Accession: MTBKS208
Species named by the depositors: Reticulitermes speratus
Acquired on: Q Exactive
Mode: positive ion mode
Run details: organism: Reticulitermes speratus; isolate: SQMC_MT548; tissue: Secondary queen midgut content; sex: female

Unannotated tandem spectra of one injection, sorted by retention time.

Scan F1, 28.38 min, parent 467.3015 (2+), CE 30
strong (>30%): 89.061 133.086 177.113
medium (5-30%): 87.045 149.118 73.029 80.056 102.068 91.595 90.064

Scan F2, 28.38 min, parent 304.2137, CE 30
strong (>30%): 111.117
medium (5-30%): 69.071 112.121 199.170

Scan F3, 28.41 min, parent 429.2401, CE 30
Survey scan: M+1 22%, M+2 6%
strong (>30%): 91.591 90.977 328.605 189.260 91.596
medium (5-30%): 125.669 124.068 98.831

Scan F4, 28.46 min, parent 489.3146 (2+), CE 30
strong (>30%): 89.061 133.086 177.113
medium (5-30%): 87.045 91.595 221.140 327.253 73.029 328.256 102.068

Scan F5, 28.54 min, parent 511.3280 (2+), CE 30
strong (>30%): 89.060 133.087 91.592
medium (5-30%): 177.113 87.045 124.081 221.138 102.068 387.763 757.943

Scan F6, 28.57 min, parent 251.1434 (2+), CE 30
strong (>30%): 125.003 59.050 106.993 167.054
medium (5-30%): 209.103 97.008 101.097 101.060 57.071 115.112

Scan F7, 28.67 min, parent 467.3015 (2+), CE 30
strong (>30%): 89.061 133.086
medium (5-30%): 177.112 87.045 102.068 149.118 91.593 73.029 80.055 221.139

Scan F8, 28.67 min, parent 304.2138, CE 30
strong (>30%): 111.117
medium (5-30%): 69.071 112.121 199.170
weak (<5%): 71.050

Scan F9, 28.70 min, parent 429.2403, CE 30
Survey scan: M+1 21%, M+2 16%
strong (>30%): 91.592
medium (5-30%): 73.277 65.752 68.541 108.082 227.886 83.345 64.733 100.404 57.733

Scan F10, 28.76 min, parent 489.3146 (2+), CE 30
strong (>30%): 89.061 133.086
medium (5-30%): 177.112 327.254 102.068 87.045 328.256 73.029 91.595 124.081

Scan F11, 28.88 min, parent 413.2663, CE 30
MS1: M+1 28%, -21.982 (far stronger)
strong (>30%): 269.013 251.004 413.263 90.977 236.061 85.998 311.062 317.061 81.070 214.764

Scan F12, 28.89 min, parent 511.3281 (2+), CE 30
strong (>30%): 89.060 133.086
medium (5-30%): 177.113 91.595 80.055 87.045 102.068 91.589 149.117 251.508

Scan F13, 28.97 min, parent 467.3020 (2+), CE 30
strong (>30%): 89.061 133.086
medium (5-30%): 177.113 87.045 91.593 102.068 80.055 124.081 73.029 149.118

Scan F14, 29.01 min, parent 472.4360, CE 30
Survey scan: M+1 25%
strong (>30%): 91.592
medium (5-30%): 91.597 194.638 113.131 144.874 174.566 60.766

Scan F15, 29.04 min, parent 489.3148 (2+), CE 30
strong (>30%): 89.061 133.086 449.361
medium (5-30%): 177.112 87.045 221.140 149.118 91.591 80.055 73.029

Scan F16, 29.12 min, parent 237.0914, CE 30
strong (>30%): 125.003 152.998 106.993 134.987
medium (5-30%): 149.024 97.008 167.050 177.034 195.045 179.143

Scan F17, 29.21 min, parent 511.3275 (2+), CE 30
strong (>30%): 89.061 133.087 177.113
medium (5-30%): 91.594 124.081 87.045 588.881 91.589 73.029 221.138

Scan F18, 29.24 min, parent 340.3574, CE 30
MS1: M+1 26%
strong (>30%): 340.358
medium (5-30%): 139.073 88.076
weak (<5%): 90.977 127.073 250.076 306.176 167.884 117.140

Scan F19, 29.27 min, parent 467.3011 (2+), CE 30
strong (>30%): 89.061 133.086
medium (5-30%): 177.113 87.045 73.029 102.068 149.118 155.100 124.081 80.055

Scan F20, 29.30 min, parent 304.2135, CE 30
strong (>30%): 111.117
medium (5-30%): 69.071 112.121 199.170
weak (<5%): 71.050

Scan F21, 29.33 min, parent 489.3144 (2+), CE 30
strong (>30%): 89.061 133.086
medium (5-30%): 177.112 91.592 87.045 149.118 80.055 449.361 221.139 124.080

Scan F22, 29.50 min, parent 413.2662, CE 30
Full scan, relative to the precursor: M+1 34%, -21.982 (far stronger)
strong (>30%): 269.014 251.005 311.061
medium (5-30%): 413.267 301.144 253.791 195.102 112.067

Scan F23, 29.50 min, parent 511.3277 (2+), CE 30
strong (>30%): 133.086 89.061 91.595
medium (5-30%): 177.113 87.045 102.068 155.099 124.082 221.138 854.357

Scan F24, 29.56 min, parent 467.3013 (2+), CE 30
strong (>30%): 89.061 133.086
medium (5-30%): 177.112 87.045 102.068 91.592 80.055 149.118 124.081 73.029

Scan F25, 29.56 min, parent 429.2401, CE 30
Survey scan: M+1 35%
strong (>30%): 203.129 204.131 139.112 90.977 71.087 221.926 121.045 181.041 180.932 93.906

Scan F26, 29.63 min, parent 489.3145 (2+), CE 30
strong (>30%): 89.061 133.086
medium (5-30%): 177.112 87.045 102.068 91.595 149.118 73.029 91.589 80.055

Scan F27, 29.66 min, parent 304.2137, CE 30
strong (>30%): 111.117
medium (5-30%): 69.071 112.121 199.170
weak (<5%): 71.050

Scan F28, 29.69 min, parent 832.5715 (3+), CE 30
strong (>30%): 184.074
medium (5-30%): 612.578 843.261 1122.898 355.069
weak (<5%): 194.119 214.053

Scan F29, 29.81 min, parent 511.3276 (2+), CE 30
strong (>30%): 89.061 133.086 177.112
medium (5-30%): 91.595 221.140 91.589 87.045 73.029 80.055 327.200

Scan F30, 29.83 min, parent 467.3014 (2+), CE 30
strong (>30%): 89.061 133.086
medium (5-30%): 177.112 87.045 80.055 149.118 73.029 102.068 91.591 124.081

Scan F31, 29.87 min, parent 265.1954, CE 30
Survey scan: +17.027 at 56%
strong (>30%): 84.960 97.008 127.073 163.028 139.073
medium (5-30%): 139.055 145.018 205.074 102.971 181.039

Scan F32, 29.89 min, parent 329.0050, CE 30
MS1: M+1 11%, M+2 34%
strong (>30%): 98.985
medium (5-30%): 184.970 159.042 174.993 90.977 227.017
weak (<5%): 176.989 235.049 93.114

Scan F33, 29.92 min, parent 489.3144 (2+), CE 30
strong (>30%): 89.061 133.086
medium (5-30%): 177.112 102.068 149.117 87.045 327.253 73.029 80.055 91.590

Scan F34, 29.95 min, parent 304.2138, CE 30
strong (>30%): 111.117
medium (5-30%): 69.071 112.121 199.170
weak (<5%): 71.050

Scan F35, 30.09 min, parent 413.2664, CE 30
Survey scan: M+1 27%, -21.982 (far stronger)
strong (>30%): 251.004 269.014 311.061 301.142 413.268 239.740

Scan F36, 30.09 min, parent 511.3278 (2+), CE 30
strong (>30%): 89.061 133.086 177.113
medium (5-30%): 91.590 87.045 124.081 149.118 91.596 73.029 376.246

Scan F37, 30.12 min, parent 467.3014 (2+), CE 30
strong (>30%): 89.061 133.086
medium (5-30%): 177.112 87.045 124.081 80.055 73.029 102.068 149.117 199.126

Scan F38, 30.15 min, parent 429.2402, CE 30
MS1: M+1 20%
strong (>30%): 203.129 394.861 353.780 109.073 326.006 91.963 80.011

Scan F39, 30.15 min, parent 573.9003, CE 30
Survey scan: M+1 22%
strong (>30%): 426.796 506.389 201.042 399.102 204.859 397.335 101.134 64.937 93.959 85.072

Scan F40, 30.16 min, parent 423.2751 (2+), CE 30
strong (>30%): 89.060 133.086
medium (5-30%): 177.112 91.595 91.590 73.029 80.055 221.141 64.081 84.655

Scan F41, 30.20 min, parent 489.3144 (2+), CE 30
strong (>30%): 89.061 133.086
medium (5-30%): 177.113 327.253 87.045 73.029 91.591 102.068 91.597 80.055

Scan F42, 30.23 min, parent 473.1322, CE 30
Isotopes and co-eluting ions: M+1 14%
strong (>30%): 91.591 473.138 72.961 254.382 464.855 122.579 83.339 61.127 119.779 85.661

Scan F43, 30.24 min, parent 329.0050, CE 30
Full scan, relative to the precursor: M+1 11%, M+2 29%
strong (>30%): 98.985
medium (5-30%): 184.969 159.042 174.993 227.017
weak (<5%): 90.977 176.990 80.949 173.164 112.981

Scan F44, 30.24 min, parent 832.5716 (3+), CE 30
strong (>30%): 184.074
medium (5-30%): 1810.092 1488.204 355.075 570.533 604.114 589.945
weak (<5%): 353.422

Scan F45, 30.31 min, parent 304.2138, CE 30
strong (>30%): 111.117
medium (5-30%): 69.071 112.121 199.170
weak (<5%): 71.050

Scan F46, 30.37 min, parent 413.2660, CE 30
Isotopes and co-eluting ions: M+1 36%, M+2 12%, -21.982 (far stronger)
strong (>30%): 269.014 251.004 311.062 226.967 413.266
medium (5-30%): 338.177 254.825

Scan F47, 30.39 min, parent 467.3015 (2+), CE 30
strong (>30%): 89.060 133.086
medium (5-30%): 177.113 87.045 102.068 80.055 149.118 73.029 107.071 221.139

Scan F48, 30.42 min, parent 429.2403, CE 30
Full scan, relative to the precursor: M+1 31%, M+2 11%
strong (>30%): 203.128 204.131 139.111 132.175 73.923

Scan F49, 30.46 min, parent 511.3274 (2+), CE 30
strong (>30%): 89.060 133.086 177.112
medium (5-30%): 91.593 87.045 73.029 149.118 984.347 956.986 156.869

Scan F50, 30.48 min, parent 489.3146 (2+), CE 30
strong (>30%): 133.086 89.061 177.113
medium (5-30%): 149.118 87.045 221.138 102.068 124.081 73.029 327.253

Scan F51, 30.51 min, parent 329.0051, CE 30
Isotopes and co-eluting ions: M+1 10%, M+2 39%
strong (>30%): 98.985
medium (5-30%): 184.970 159.042 174.993 227.017 90.977
weak (<5%): 176.990 80.949 221.061 116.109

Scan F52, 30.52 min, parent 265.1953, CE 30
strong (>30%): 84.960 97.008 163.028 139.073 127.073 139.055
medium (5-30%): 205.075 145.018 102.971 149.024

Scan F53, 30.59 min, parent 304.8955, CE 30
strong (>30%): 111.117 69.071
medium (5-30%): 112.121 199.170
weak (<5%): 70.074 71.050

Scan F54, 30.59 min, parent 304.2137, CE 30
strong (>30%): 111.117
medium (5-30%): 69.071 112.121 199.170
weak (<5%): 71.050

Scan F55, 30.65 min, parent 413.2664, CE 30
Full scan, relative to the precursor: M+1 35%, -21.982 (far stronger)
strong (>30%): 269.015 251.003 226.969 311.060 301.142
medium (5-30%): 336.771 325.059 292.111

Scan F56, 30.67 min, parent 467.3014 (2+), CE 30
strong (>30%): 89.060 133.086
medium (5-30%): 177.112 87.045 102.068 80.055 149.118 91.593 73.029 124.081

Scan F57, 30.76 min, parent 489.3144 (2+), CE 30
strong (>30%): 89.060 133.086 177.113
medium (5-30%): 87.045 91.595 221.139 73.029 102.068 327.254 149.117

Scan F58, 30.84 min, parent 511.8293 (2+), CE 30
strong (>30%): 133.086 89.061
medium (5-30%): 91.590 177.113 87.045 796.978 102.068 270.243 80.055 497.063

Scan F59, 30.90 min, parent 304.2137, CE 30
strong (>30%): 111.117
medium (5-30%): 69.071 112.121 199.170

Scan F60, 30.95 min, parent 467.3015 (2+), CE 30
strong (>30%): 89.061 133.086
medium (5-30%): 177.113 87.045 73.029 102.068 149.117 91.592 124.081 80.055
